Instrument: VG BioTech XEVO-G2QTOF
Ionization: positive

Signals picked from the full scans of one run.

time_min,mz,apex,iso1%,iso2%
4.50,211.131,1.4e2,-,-
4.50,158.002,4.7e2,-,-
4.50,416.267,3.0e2,-,-
4.50,141.091,2.9e2,-,-
4.50,110.021,2.7e2,-,-
4.50,568.234,2.2e2,-,-
4.52,787.221,5.1e2,-,-
4.52,610.311,4.8e2,-,-
4.52,788.214,3.1e2,-,-
4.52,469.155,1.9e2,-,-
4.52,569.232,1.7e2,-,-
4.52,460.227,1.3e2,-,-
4.52,209.119,1.3e2,-,-
4.54,449.114,5.0e2,-,-
4.54,365.144,4.9e2,-,-
4.54,169.088,3.4e2,-,-
4.54,109.101,3.3e2,-,-
4.54,163.113,2.8e2,-,-
4.55,611.163,3.1e2,-,-
4.55,713.277,3.0e2,-,-
4.55,215.108,2.4e2,-,-
4.55,181.123,2.2e2,-,-
4.55,412.187,2.0e2,-,-
4.55,186.953,1.8e2,-,-
4.55,485.250,1.4e2,-,-
4.56,567.223,4.8e2,-,-
4.56,810.347,4.2e2,-,-
4.56,438.192,3.5e2,-,-
4.56,626.267,3.1e2,-,-
4.56,413.174,2.6e2,-,-
4.56,569.248,2.5e2,-,-
4.56,154.992,2.3e2,-,-
4.56,169.975,1.8e2,-,-
4.60,547.203,6.0e2,-,-
4.60,167.069,2.5e2,-,-
4.60,565.211,2.1e2,45,-
4.60,265.152,1.9e2,-,-
4.61,574.288,3.8e2,-,-
4.61,169.977,2.8e2,-,-
4.61,448.213,2.7e2,-,-
4.61,167.072,2.7e2,-,-
4.61,389.155,2.5e2,-,-
4.61,125.060,2.1e2,-,-
4.61,278.138,1.7e2,-,-
4.62,272.639,4.6e2,-,-
4.62,753.333,2.9e2,-,-
4.62,125.057,2.0e2,-,-
4.62,184.986,1.7e2,-,-
4.62,415.219,1.3e2,-,-
4.64,595.302,2.8e2,-,-
4.64,611.272,2.8e2,-,-
4.64,595.159,2.0e2,-,-
4.65,283.167,2.1e2,-,-
4.65,205.123,1.7e2,-,-
4.65,193.163,1.6e2,-,-
4.65,148.059,1.5e2,-,-
4.65,207.064,1.3e2,-,-
4.66,177.054,5.2e2,-,-
4.66,407.296,4.3e2,-,-
4.66,567.209,2.6e2,-,-
4.66,565.219,2.2e2,-,-
4.66,217.118,2.0e2,-,-
4.67,425.307,5.1e2,-,-
4.67,145.050,1.3e2,-,-
4.68,329.242,3.9e2,-,-
4.68,423.103,3.6e2,-,-
4.68,443.317,3.4e2,-,-
4.68,128.952,2.9e2,-,-
4.68,102.013,1.7e2,-,-
4.68,585.226,1.5e2,-,-
4.68,452.253,1.3e2,-,-
4.68,195.067,1.3e2,-,-
4.69,365.138,3.9e2,-,-
4.69,408.263,3.7e2,-,-
4.69,139.075,1.9e2,-,-
4.69,171.104,1.7e2,-,-
4.70,567.236,4.6e2,-,-
4.70,719.335,4.4e2,-,-
4.70,740.333,4.1e2,-,-
4.70,125.097,2.8e2,-,-
4.70,143.070,2.5e2,-,-
4.70,165.130,2.3e2,-,-
4.70,325.118,2.0e2,-,-
4.70,365.152,2.0e2,-,-
4.70,309.218,1.9e2,-,-
4.70,783.421,1.8e2,-,-
4.70,185.078,1.5e2,-,-
4.73,739.318,5.0e2,-,-
4.73,422.188,4.7e2,-,-
4.73,549.226,2.7e2,-,-
4.73,495.179,2.7e2,-,-
4.73,469.259,2.3e2,-,-
4.73,123.115,1.6e2,-,-
4.73,497.167,1.4e2,-,-
4.75,381.140,4.4e2,-,-
4.75,721.325,2.6e2,-,-
4.75,153.127,1.4e2,-,-
4.77,495.153,3.0e2,-,-
4.77,455.282,1.3e2,-,-
4.78,151.075,5.2e2,-,-
4.78,439.284,3.1e2,-,-
4.78,427.161,2.6e2,-,-
4.78,265.162,2.3e2,-,-
4.78,267.175,2.2e2,-,-
4.78,723.343,2.1e2,-,-
4.78,107.087,1.4e2,-,-
4.79,487.276,5.0e2,-,-
4.79,141.091,4.9e2,-,-
4.79,1173.483,4.3e2,-,-
4.79,425.272,4.0e2,-,-
4.79,435.254,4.0e2,-,-
4.79,571.248,2.7e2,-,-
4.79,123.080,2.7e2,-,-
4.79,1151.540,2.4e2,-,-
4.79,593.284,2.2e2,-,-
4.79,591.390,1.9e2,-,-
4.79,197.116,1.8e2,-,-
4.79,625.219,1.4e2,-,-
4.80,590.267,2.6e2,-,-
4.80,557.385,2.0e2,-,-
4.80,533.245,1.7e2,-,-
4.80,311.202,1.3e2,-,-
4.81,404.191,1.7e2,-,-
4.81,137.097,1.7e2,-,-
4.81,443.277,1.3e2,-,-
4.83,574.290,3.0e2,-,-
4.83,187.057,2.3e2,-,-
4.83,502.263,1.7e2,-,-
4.86,537.250,3.5e2,-,-
4.86,345.235,2.9e2,-,-
4.86,192.141,2.4e2,-,-
4.86,153.124,2.0e2,-,-
4.88,499.184,5.8e2,-,-
4.88,594.290,2.0e2,-,-
4.88,182.987,1.6e2,-,-
4.88,184.985,1.5e2,-,-
4.88,529.195,1.4e2,-,-
4.89,423.192,5.3e2,-,-
4.89,481.199,4.9e2,-,-
4.89,594.298,3.6e2,-,-
4.89,1115.482,1.7e2,-,-
4.89,190.961,1.3e2,-,-
4.91,287.055,2.5e2,-,-
4.91,153.130,2.4e2,-,-
4.91,433.113,2.4e2,-,-
4.91,173.155,2.3e2,-,-
4.91,621.354,1.7e2,-,-
4.91,195.140,1.3e2,-,-
4.93,549.211,6.1e2,-,-
4.93,548.207,2.9e2,-,-
4.93,301.181,1.8e2,-,-
4.93,125.057,1.3e2,-,-
4.94,329.249,2.7e2,-,-
4.94,407.289,2.3e2,-,-
4.94,185.082,1.5e2,-,-
4.94,99.079,1.4e2,-,-
4.95,309.224,3.8e2,-,-
4.96,267.174,5.1e2,-,-
4.96,533.214,3.7e2,-,-
4.96,425.264,2.4e2,-,-
4.96,311.235,1.8e2,-,-
4.96,109.029,1.4e2,-,-
4.96,223.131,1.3e2,-,-
5.01,299.238,5.4e2,-,-
5.01,553.245,5.1e2,48,-
5.01,437.269,4.8e2,-,-
5.01,455.273,4.3e2,-,-
5.01,127.039,3.8e2,-,-
5.01,145.049,3.0e2,-,-
5.01,269.192,2.9e2,-,-
5.01,627.284,2.7e2,-,-
5.01,839.338,2.3e2,-,-
5.01,585.336,2.2e2,-,-
5.01,736.321,2.2e2,-,-
5.01,125.061,2.0e2,-,-
5.01,169.051,1.7e2,-,-
5.01,525.363,1.7e2,-,-
5.01,413.180,1.5e2,-,-
5.03,205.074,4.4e2,-,-
5.03,721.335,3.2e2,-,-
5.03,439.288,3.1e2,-,-
5.03,128.951,3.0e2,-,-
5.03,170.089,2.5e2,-,-
5.03,585.236,2.2e2,-,-
5.03,307.261,1.4e2,-,-
5.04,583.218,5.9e2,-,-
5.04,1029.482,3.1e2,-,-
5.04,457.296,2.6e2,-,-
5.04,391.127,2.0e2,-,-
5.04,110.023,2.0e2,-,-
5.04,607.158,1.9e2,-,-
5.06,531.217,3.0e2,-,-
5.06,610.314,1.6e2,-,-
5.07,435.253,5.6e2,-,-
5.07,609.285,5.1e2,-,-
5.07,381.137,4.8e2,-,-
5.07,594.314,2.8e2,-,-
5.07,719.332,2.3e2,-,-
5.07,795.355,2.0e2,-,-
5.07,719.305,1.7e2,-,-
5.09,607.144,1.9e2,-,-
5.09,418.238,1.4e2,-,-
5.12,574.284,3.4e2,29,-
5.12,110.019,3.1e2,-,-
5.12,739.329,4.6e2,-,-
5.12,608.303,1.3e2,-,-
5.13,169.083,4.2e2,-,-
5.13,509.187,2.6e2,-,-
5.13,534.220,1.8e2,-,-
5.13,308.090,1.3e2,-,-
5.13,738.342,5.0e2,-,-
5.13,607.156,2.2e2,-,-
5.14,608.278,2.8e2,-,-
5.14,459.338,2.2e2,-,-
5.14,698.402,2.0e2,-,-
5.14,625.161,1.7e2,-,-
5.14,467.243,1.5e2,-,-
5.14,158.958,5.9e2,-,-
5.14,154.988,2.4e2,-,-
5.14,553.244,1.8e2,-,-
5.14,563.255,1.7e2,-,-
5.14,153.126,1.7e2,-,-
5.14,171.992,1.4e2,-,-
5.14,551.225,4.1e2,-,-
5.14,678.285,1.7e2,-,-
5.14,255.215,1.6e2,-,-
5.14,209.149,1.5e2,-,-
5.14,233.117,1.5e2,-,-
5.15,457.297,4.2e2,-,-
5.15,130.966,3.7e2,-,-
5.15,589.367,2.0e2,-,-
5.15,565.219,1.9e2,-,-
5.15,601.237,1.8e2,-,-
5.15,237.148,1.4e2,-,-
5.15,443.295,1.3e2,-,-
5.15,112.017,4.1e2,-,-
5.15,345.305,2.6e2,-,-
5.15,177.060,2.5e2,-,-
5.15,593.298,1.5e2,-,-
5.15,147.930,1.4e2,-,-
5.15,149.930,1.4e2,-,-
5.15,339.104,3.4e2,-,-
5.15,507.353,2.3e2,-,-
5.15,195.067,1.9e2,-,-
5.16,177.052,6.1e2,-,-
5.16,339.110,5.3e2,-,-
5.16,471.274,3.5e2,-,-
5.16,427.318,2.6e2,-,-
5.16,171.989,1.6e2,-,-
5.16,606.271,1.6e2,-,-
5.16,184.983,1.6e2,-,-
5.16,139.114,1.5e2,-,-
5.16,611.163,1.5e2,-,-
5.16,251.164,1.3e2,-,-
5.16,186.957,2.8e2,-,-
5.16,533.228,1.9e2,-,-
5.16,239.179,1.7e2,-,-
5.16,593.267,1.6e2,-,-
5.16,509.171,1.4e2,-,-
5.16,677.262,1.4e2,-,-
5.16,254.154,5.3e2,-,-
5.16,345.298,3.3e2,-,-
5.16,130.969,2.7e2,-,-
5.16,130.008,2.5e2,-,-
5.16,163.039,2.3e2,-,-
5.16,753.334,2.2e2,-,-
5.16,525.370,2.0e2,-,-
5.16,469.259,1.9e2,-,-
5.16,626.307,1.5e2,-,-
5.17,527.192,3.8e2,-,-
5.17,563.247,3.7e2,-,-
5.17,443.279,3.5e2,-,-
5.17,435.250,2.2e2,-,-
5.17,572.281,2.2e2,-,-
5.17,127.038,2.1e2,-,-
5.17,471.264,2.1e2,-,-
5.17,421.276,1.9e2,-,-
5.17,307.265,1.6e2,-,-
5.17,551.233,3.3e2,-,-
5.17,110.020,2.9e2,-,-
5.17,237.129,2.1e2,-,-
5.17,143.039,1.4e2,-,-
5.17,451.245,1.3e2,-,-
5.17,177.055,6.1e2,-,-
5.17,267.172,3.9e2,-,-
5.17,155.104,2.9e2,-,-
5.17,485.245,2.7e2,-,-
5.17,471.285,2.3e2,-,-
5.17,457.292,1.9e2,-,-
5.17,130.962,1.8e2,-,-
5.17,439.268,1.6e2,-,-
5.17,607.159,1.4e2,-,-
5.17,709.236,1.4e2,-,-
5.18,576.302,3.4e2,-,-
5.18,549.207,3.2e2,-,-
5.18,569.243,3.2e2,-,-
5.18,199.985,1.7e2,-,-
5.18,186.952,1.7e2,-,-
5.18,512.202,1.7e2,-,-
5.18,109.101,1.6e2,-,-
5.18,626.292,1.4e2,-,-
5.18,570.237,1.3e2,-,-
5.18,573.259,2.8e2,-,-
5.18,533.212,2.4e2,-,-
5.18,169.122,1.6e2,-,-
5.18,552.230,1.6e2,-,-
5.19,455.275,1.8e2,-,-
5.19,564.255,1.5e2,-,-
5.20,567.235,4.5e2,-,-
5.20,554.259,2.3e2,-,-
5.21,549.216,5.3e2,-,-
5.22,509.177,3.6e2,-,-
5.23,170.096,2.3e2,-,-
5.23,463.183,1.7e2,-,-
5.23,145.048,1.7e2,-,-
5.23,469.243,1.6e2,-,-
5.23,147.930,1.4e2,-,-
5.28,776.327,2.9e2,-,-
5.28,171.091,1.4e2,-,-
5.28,624.269,1.4e2,-,-
5.29,469.268,3.8e2,-,-
5.29,169.976,3.7e2,-,-
5.29,339.100,1.5e2,-,-
5.29,721.326,1.4e2,-,-
5.31,125.059,1.7e2,-,-
5.32,265.157,3.7e2,-,-
5.34,177.057,3.3e2,-,-
5.34,381.128,2.4e2,-,-
5.35,547.194,3.7e2,-,-
5.35,527.194,2.8e2,-,-
5.35,285.178,2.5e2,-,-
5.35,486.251,2.0e2,-,-
5.35,423.252,1.7e2,-,-
5.37,489.279,6.1e2,-,-
5.37,553.240,5.0e2,-,-
5.37,443.288,3.4e2,-,-
5.37,443.267,2.8e2,-,-
5.37,504.275,2.4e2,-,-
5.37,586.235,2.0e2,-,-
5.37,439.295,1.8e2,-,-
5.37,107.085,1.6e2,-,-
5.37,741.331,1.6e2,-,-
5.40,342.653,3.2e2,-,-
5.40,112.017,2.7e2,-,-
5.40,406.275,1.8e2,-,-
5.40,570.253,1.4e2,-,-
5.43,127.038,4.1e2,-,-
5.43,487.270,4.0e2,-,-
5.43,187.098,3.4e2,-,-
5.43,459.311,3.1e2,-,-
5.43,535.245,1.6e2,-,-
5.43,577.316,1.5e2,-,-
5.45,443.316,4.5e2,-,-
5.45,339.109,2.3e2,-,-
5.45,329.250,2.1e2,-,-
5.47,267.171,5.3e2,-,-
5.47,436.261,4.7e2,-,-
5.47,548.265,2.3e2,-,-
5.47,311.212,2.1e2,-,-
5.47,520.295,1.3e2,-,-
5.49,425.311,3.8e2,-,-
5.49,451.238,1.9e2,-,-
5.53,1186.467,4.9e2,-,-
5.53,107.085,4.3e2,-,-
5.53,439.282,4.2e2,-,-
5.53,281.154,3.5e2,-,-
5.53,1088.484,3.5e2,-,-
5.53,1023.525,2.6e2,-,-
5.56,739.346,4.8e2,-,-
5.56,1167.432,4.7e2,-,-
5.56,151.074,4.0e2,-,-
5.56,553.109,1.6e2,-,-
5.58,618.254,4.7e2,47,-
5.58,95.086,2.8e2,-,-
5.58,153.090,1.9e2,-,-
5.60,177.057,2.5e2,-,-
5.60,737.307,1.4e2,-,-
5.62,547.246,3.9e2,-,-
5.62,613.260,3.5e2,-,-
5.62,188.960,1.4e2,-,-
5.62,705.346,1.3e2,-,-
5.66,435.255,3.4e2,-,-
5.66,1071.512,2.9e2,-,-
5.66,417.239,2.6e2,-,-
5.67,443.318,5.7e2,-,-
5.67,111.020,5.6e2,-,-
5.67,205.071,5.4e2,-,-
5.67,365.143,4.9e2,-,-
5.67,406.202,4.6e2,-,-
5.67,577.302,4.3e2,-,-
5.67,187.060,4.3e2,-,-
5.67,127.038,3.1e2,-,-
5.67,609.170,2.8e2,-,-
5.67,109.028,2.7e2,-,-
5.69,112.018,3.1e2,-,-
5.69,523.254,2.0e2,-,-
5.69,153.130,1.9e2,-,-
5.69,435.241,1.7e2,-,-
5.69,439.287,1.5e2,-,-
5.70,425.304,6.0e2,-,-
